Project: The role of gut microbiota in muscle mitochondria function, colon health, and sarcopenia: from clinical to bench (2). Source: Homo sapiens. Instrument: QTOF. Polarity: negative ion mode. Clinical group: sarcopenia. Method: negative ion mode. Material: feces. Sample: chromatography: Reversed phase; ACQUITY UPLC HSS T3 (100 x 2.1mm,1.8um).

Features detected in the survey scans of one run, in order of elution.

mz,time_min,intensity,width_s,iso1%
159.031,0.85,4.6e2,3,-
317.099,0.85,4.5e2,2,-
232.083,0.85,3.9e2,2,-
152.987,0.85,3.6e2,2,-
291.989,0.89,7.7e2,7,-
192.958,0.89,6.6e2,4,-
157.035,0.89,6.1e2,2,-
178.975,0.89,5.8e2,4,-
92.929,0.89,3.2e2,5,-
276.937,0.89,6.0e2,4,-
130.943,0.89,5.8e2,14,-
173.013,0.89,5.3e2,3,-
155.046,0.89,4.9e2,3,-
254.958,0.89,4.6e2,5,-
179.957,0.89,4.5e2,3,-
121.944,0.89,3.1e2,2,-
154.916,0.89,3.1e2,3,-
119.948,0.90,9.3e2,5,-
165.913,0.90,6.2e2,13,-
180.067,0.90,5.3e2,8,-
225.933,0.90,4.9e2,13,-
236.948,0.90,4.4e2,3,-
103.977,0.91,5.5e2,4,-
122.025,0.92,8.2e2,5,-
267.073,0.92,4.0e2,10,-
393.892,0.92,2.9e2,5,-
78.035,0.94,7.2e2,4,-
117.020,0.94,4.1e2,4,-
243.899,0.94,3.5e2,7,-
181.943,0.96,3.6e2,10,-
514.891,0.96,2.6e2,3,-
216.920,0.97,5.9e2,11,-
133.051,0.97,4.8e2,7,-
122.894,0.97,3.4e2,5,-
201.889,0.97,3.4e2,5,-
130.088,0.98,7.4e2,4,-
82.954,0.98,3.1e2,7,-
247.850,0.98,3.0e2,2,-
115.004,0.98,3.0e2,4,-
254.070,0.99,8.4e2,4,-
95.062,0.99,3.7e2,2,-
147.946,1.00,2.8e2,4,-
269.919,1.01,5.5e2,11,-
176.029,1.01,4.8e2,5,-
162.893,1.03,3.1e2,6,-
174.947,1.03,3.1e2,4,-
287.161,1.03,2.6e2,2,-
80.964,1.04,3.3e2,5,-
201.889,1.07,3.6e2,4,-
203.886,1.07,2.3e2,5,-
259.816,1.08,5.1e2,2,-
384.935,1.08,3.5e2,10,-
177.845,1.09,7.8e2,3,-
223.847,1.09,7.0e2,3,-
193.816,1.10,5.0e2,2,-
198.907,1.10,3.7e2,5,-
170.885,1.10,2.5e2,3,-
178.834,1.11,9.6e2,3,-
216.911,1.11,6.0e2,2,-
113.025,1.11,4.2e2,15,-
197.068,1.12,8.5e2,2,-
217.119,1.12,8.3e2,2,-
148.043,1.12,7.1e2,2,-
323.098,1.12,5.2e2,2,-
187.109,1.12,4.5e2,3,-
82.954,1.13,8.5e2,4,-
133.051,1.13,8.0e2,3,-
170.046,1.13,6.3e2,2,-
97.960,1.13,6.1e2,8,-
348.897,1.13,5.6e2,2,-
88.989,1.13,4.7e2,7,-
100.077,1.13,4.6e2,2,-
172.063,1.13,4.0e2,3,-
393.892,1.13,3.9e2,13,-
85.030,1.13,3.3e2,5,-
983.989,1.13,2.7e2,6,-
514.891,1.13,2.5e2,3,-
306.058,1.13,9.6e2,2,-
151.888,1.14,3.8e2,3,-
200.056,1.14,3.2e2,3,-
259.815,1.15,4.0e2,5,-
227.904,1.15,3.1e2,4,-
165.913,1.16,4.4e2,3,-
223.845,1.16,3.5e2,3,-
225.932,1.17,4.0e2,5,-
287.997,1.18,4.7e2,2,-
245.114,1.18,4.4e2,5,-
130.943,1.18,3.6e2,4,-
160.062,1.18,4.5e2,5,-
173.082,1.19,3.9e2,5,-
294.974,1.20,3.4e2,2,-
176.032,1.21,8.5e2,9,-
190.072,1.21,3.4e2,2,-
213.125,1.22,4.8e2,3,-
206.022,1.23,8.0e2,5,-
222.991,1.23,5.3e2,4,-
59.015,1.23,4.7e2,13,-
296.007,1.23,8.1e2,3,-
175.971,1.23,4.1e2,4,-
265.078,1.24,9.8e2,3,-
271.925,1.24,8.9e2,4,-
221.987,1.24,7.5e2,4,-
251.987,1.24,4.9e2,4,-
249.903,1.24,4.8e2,4,-
272.928,1.24,4.5e2,2,-
293.997,1.24,3.1e2,3,-
277.860,1.25,7.1e2,3,-
147.976,1.25,5.0e2,3,-
194.967,1.25,3.9e2,4,-
201.077,1.25,3.8e2,2,-
243.914,1.25,3.3e2,4,-
87.926,1.25,3.2e2,7,-
120.038,1.26,6.5e2,4,-
279.857,1.26,6.3e2,4,-
210.940,1.26,5.9e2,4,-
99.009,1.26,5.7e2,5,-
219.011,1.26,4.2e2,6,-
243.881,1.27,5.7e2,4,-
259.130,1.27,2.7e2,3,-
161.045,1.28,6.6e2,7,-
365.047,1.29,4.9e2,3,-
303.049,1.29,4.7e2,3,-
209.056,1.29,2.9e2,2,-
227.904,1.30,9.4e2,8,-
229.902,1.30,5.4e2,3,-
330.068,1.30,4.6e2,2,-
129.056,1.30,3.9e2,18,-
259.816,1.30,3.4e2,16,-
391.937,1.30,2.7e2,2,-
492.183,1.31,4.7e2,3,-
393.893,1.31,3.6e2,21,-
232.082,1.31,2.9e2,3,-
202.071,1.31,2.7e2,3,-
283.068,1.32,1.0e3,3,-
282.084,1.33,5.2e2,3,-
247.844,1.33,3.1e2,11,-
147.067,1.33,8.6e2,5,-
87.926,1.34,3.1e2,4,-
151.887,1.36,4.3e2,31,-
149.918,1.36,3.0e2,8,-
245.896,1.37,5.0e2,11,-
125.025,1.38,3.9e2,5,-
216.911,1.39,3.7e2,8,-
188.093,1.41,3.5e2,4,-
201.834,1.41,2.7e2,3,-
125.036,1.42,3.2e2,3,-
59.015,1.43,3.5e2,6,-
245.869,1.44,3.7e2,7,-
215.140,1.44,3.1e2,5,-
269.914,1.45,8.2e2,57,-
180.831,1.45,3.3e2,10,-
202.072,1.46,7.0e2,6,-
145.051,1.47,6.0e2,5,-
247.841,1.47,3.7e2,9,-
181.839,1.48,4.6e2,56,-
180.053,1.48,4.6e2,2,-
184.885,1.48,5.1e2,25,-
178.951,1.48,3.6e2,14,-
196.048,1.49,4.3e2,5,-
124.891,1.49,3.5e2,16,-
194.049,1.50,1.0e3,5,-
167.882,1.50,4.4e2,61,-
145.862,1.51,4.5e2,15,-
186.883,1.51,3.1e2,9,-
275.908,1.54,6.3e2,5,-
277.905,1.54,4.5e2,5,-
253.861,1.55,1.0e3,5,-
251.863,1.55,9.6e2,5,-
239.931,1.55,9.2e2,4,-
241.928,1.55,3.7e2,3,-
263.975,1.55,3.5e2,3,-
200.863,1.56,7.0e2,5,-
255.858,1.56,5.2e2,6,-
202.860,1.56,4.7e2,5,-
254.949,1.56,3.2e2,17,-
254.858,1.56,3.1e2,4,-
182.898,1.56,2.8e2,3,-
119.037,1.56,2.3e2,5,-
188.093,1.57,6.3e2,9,-
283.068,1.58,1.0e3,5,-
195.933,1.58,4.9e2,26,-
189.040,1.58,3.4e2,4,-
197.768,1.59,4.1e2,3,-
182.044,1.59,3.6e2,2,-
514.893,1.59,2.6e2,4,-
198.907,1.60,4.7e2,26,-
130.943,1.62,5.3e2,88,-
186.857,1.62,4.4e2,90,-
210.901,1.63,5.1e2,28,-
166.910,1.63,3.1e2,6,-
378.917,1.64,4.3e2,71,-
297.946,1.65,2.9e2,3,-
149.917,1.66,3.4e2,6,-
121.923,1.67,3.9e2,10,-
119.947,1.67,3.5e2,24,-
245.867,1.67,3.5e2,13,-
384.934,1.68,4.2e2,45,-
146.939,1.68,3.3e2,24,-
186.884,1.68,3.3e2,5,-
387.140,1.70,4.6e2,8,-
189.859,1.70,3.3e2,3,-
157.863,1.70,3.2e2,6,-
257.897,1.72,4.7e2,4,-
69.035,1.72,4.3e2,5,-
193.816,1.72,3.8e2,39,-
293.873,1.72,6.7e2,4,-
113.025,1.72,5.2e2,4,-
201.124,1.72,4.6e2,3,-
266.950,1.72,3.2e2,3,-
216.012,1.72,2.7e2,3,-
255.899,1.73,8.4e2,4,-
291.876,1.73,8.2e2,3,-
115.041,1.73,5.5e2,10,-
139.889,1.73,4.4e2,5,-
281.914,1.73,3.3e2,2,-
183.879,1.74,4.7e2,5,-
245.915,1.74,4.2e2,3,-
165.042,1.74,3.9e2,2,-
180.831,1.74,3.4e2,5,-
267.935,1.75,7.5e2,4,-
199.060,1.75,7.4e2,4,-
290.009,1.75,7.3e2,5,-
281.891,1.75,6.5e2,3,-
268.941,1.75,5.6e2,4,-
259.962,1.75,5.3e2,3,-
250.983,1.75,5.1e2,5,-
99.046,1.75,4.4e2,3,-
288.029,1.75,3.9e2,2,-
237.006,1.76,6.3e2,4,-
265.964,1.76,5.8e2,4,-
202.033,1.76,4.3e2,4,-
161.082,1.76,3.5e2,2,-
217.119,1.77,4.2e2,4,-
275.045,1.77,3.6e2,3,-
119.947,1.77,3.1e2,6,-
393.893,1.78,3.0e2,11,-
222.030,1.80,5.7e2,3,-
284.021,1.81,6.8e2,4,-
143.071,1.81,6.3e2,5,-
249.049,1.81,5.4e2,3,-
146.939,1.81,3.2e2,4,-
246.075,1.82,4.7e2,4,-
254.976,1.82,4.5e2,2,-
149.918,1.82,3.4e2,5,-
227.931,1.82,3.1e2,5,-
123.902,1.82,3.7e2,4,-
279.019,1.82,3.2e2,2,-
175.062,1.85,5.2e2,8,-
162.808,1.85,3.5e2,5,-
187.108,1.86,7.4e2,4,-
108.020,1.86,6.4e2,3,-
245.896,1.86,4.8e2,30,-
121.923,1.87,4.2e2,10,-
409.149,1.87,4.1e2,5,-
165.913,1.87,8.7e2,58,-
173.082,1.87,7.1e2,3,-
241.082,1.88,7.1e2,3,-
243.916,1.88,3.9e2,3,-
243.898,1.89,7.3e2,89,-
259.129,1.89,5.2e2,4,-
231.135,1.89,4.8e2,5,-
167.909,1.89,3.6e2,24,-
201.124,1.90,5.9e2,4,-
114.056,1.90,3.6e2,16,-
162.056,1.90,3.4e2,5,-
108.046,1.90,2.7e2,4,-
170.884,1.91,6.5e2,57,-
152.036,1.91,5.0e2,4,-
267.940,1.91,3.4e2,8,-
193.816,1.92,3.5e2,5,-
307.985,1.92,2.7e2,4,-
291.988,1.92,5.8e2,51,-
160.040,1.92,4.7e2,3,-
161.082,1.92,4.5e2,2,-
145.862,1.92,4.2e2,40,-
393.892,1.92,3.2e2,4,-
156.067,1.93,4.0e2,18,-
195.905,1.93,2.6e2,5,-
168.887,1.94,1.0e3,51,-
283.039,1.94,5.8e2,6,-
157.863,1.94,3.1e2,4,-
983.990,1.94,2.8e2,10,-
514.891,1.95,2.5e2,11,-
203.886,1.96,5.8e2,31,-
245.868,1.98,4.0e2,15,-
119.947,2.00,3.8e2,23,-
229.155,2.02,4.5e2,3,-
159.066,2.02,4.5e2,4,-
110.984,2.02,2.6e2,9,-
225.088,2.02,6.4e2,3,-
188.035,2.02,5.6e2,7,-
113.025,2.02,3.8e2,2,-
149.918,2.02,3.3e2,2,-
158.082,2.03,5.2e2,2,-
161.082,2.03,5.1e2,7,-
159.861,2.03,2.6e2,5,-
259.130,2.04,8.2e2,5,-
217.862,2.04,3.0e2,12,-
185.875,2.06,4.3e2,56,-
124.891,2.07,3.8e2,33,-
121.029,2.08,6.2e2,5,-
192.066,2.08,5.3e2,3,-
267.940,2.08,3.2e2,5,-
223.848,2.09,8.7e2,31,-
383.207,2.11,5.9e2,2,-
198.907,2.12,4.9e2,29,-
149.918,2.12,3.3e2,3,-
146.939,2.12,3.4e2,12,-
269.066,2.14,4.3e2,2,-
232.975,2.15,4.6e2,92,-
186.883,2.15,4.3e2,8,-
267.936,2.16,3.5e2,6,-
157.863,2.16,3.3e2,14,-
261.007,2.16,7.7e2,9,-
254.949,2.17,4.0e2,20,-
315.085,2.18,3.4e2,2,-
121.923,2.18,2.9e2,9,-
216.088,2.19,5.7e2,4,-
59.015,2.19,3.6e2,8,-
331.096,2.21,4.5e2,3,-
189.076,2.21,3.5e2,3,-
177.845,2.21,9.6e2,57,-
189.858,2.21,3.4e2,37,-
201.835,2.21,3.1e2,5,-
142.033,2.24,4.5e2,3,-
187.060,2.25,3.9e2,2,-
268.953,2.25,3.0e2,6,-
117.020,2.26,6.7e2,6,-
251.030,2.26,9.2e2,4,-
204.030,2.26,6.8e2,3,-
264.004,2.26,5.8e2,3,-
245.018,2.26,4.1e2,2,-
304.021,2.26,3.4e2,3,-
166.866,2.26,3.3e2,3,-
285.036,2.27,9.9e2,3,-
325.995,2.27,8.3e2,3,-
435.080,2.27,5.8e2,2,-
320.007,2.27,5.5e2,4,-
284.905,2.27,5.1e2,3,-
279.989,2.27,4.7e2,2,-
318.978,2.27,4.1e2,3,-
176.035,2.28,8.6e2,4,-
131.038,2.28,6.0e2,3,-
288.049,2.28,4.5e2,4,-
294.933,2.28,3.4e2,2,-
291.023,2.29,6.5e2,4,-
378.917,2.29,4.4e2,42,-
363.942,2.29,3.4e2,6,-
254.067,2.31,7.0e2,3,-
124.041,2.31,5.1e2,2,-
315.001,2.32,4.1e2,2,-
185.875,2.32,3.3e2,2,-
216.124,2.36,5.7e2,2,-
245.896,2.36,4.4e2,8,-
207.107,2.36,5.0e2,2,-
137.024,2.37,9.6e2,9,-
345.112,2.37,5.9e2,2,-
121.082,2.37,3.0e2,2,-
124.891,2.38,3.4e2,10,-
173.081,2.38,3.3e2,6,-
241.919,2.39,3.7e2,3,-
121.923,2.39,2.9e2,3,-
319.045,2.40,4.5e2,3,-
227.904,2.40,4.3e2,28,-
157.863,2.40,3.8e2,11,-
229.156,2.41,7.3e2,4,-
208.065,2.42,4.0e2,6,-
110.984,2.43,2.5e2,4,-
192.031,2.44,6.6e2,11,-
305.034,2.44,4.2e2,2,-
181.006,2.44,3.6e2,2,-
189.076,2.45,5.7e2,2,-
343.115,2.47,9.2e2,3,-
379.092,2.47,6.2e2,3,-
269.067,2.47,4.7e2,2,-
393.893,2.47,4.1e2,38,-
181.051,2.48,6.8e2,2,-
300.110,2.48,5.1e2,2,-
121.922,2.48,3.7e2,3,-
214.879,2.48,3.2e2,9,-
179.057,2.49,8.3e2,2,-
99.045,2.49,4.9e2,3,-
181.839,2.51,3.6e2,16,-
622.194,2.51,3.5e2,3,-
246.992,2.51,3.5e2,5,-
261.007,2.51,5.8e2,6,-
222.077,2.51,5.1e2,2,-
185.875,2.51,3.2e2,10,-
173.013,2.51,2.9e2,6,-
145.051,2.52,9.5e2,3,-
357.082,2.52,7.9e2,3,-
245.895,2.52,4.3e2,15,-
241.072,2.52,3.0e2,2,-
176.035,2.54,2.6e2,3,-
188.035,2.55,8.0e2,4,-
211.933,2.55,4.4e2,2,-
331.871,2.55,2.8e2,2,-
327.874,2.56,8.3e2,3,-
329.870,2.56,7.5e2,3,-
167.035,2.56,4.0e2,3,-
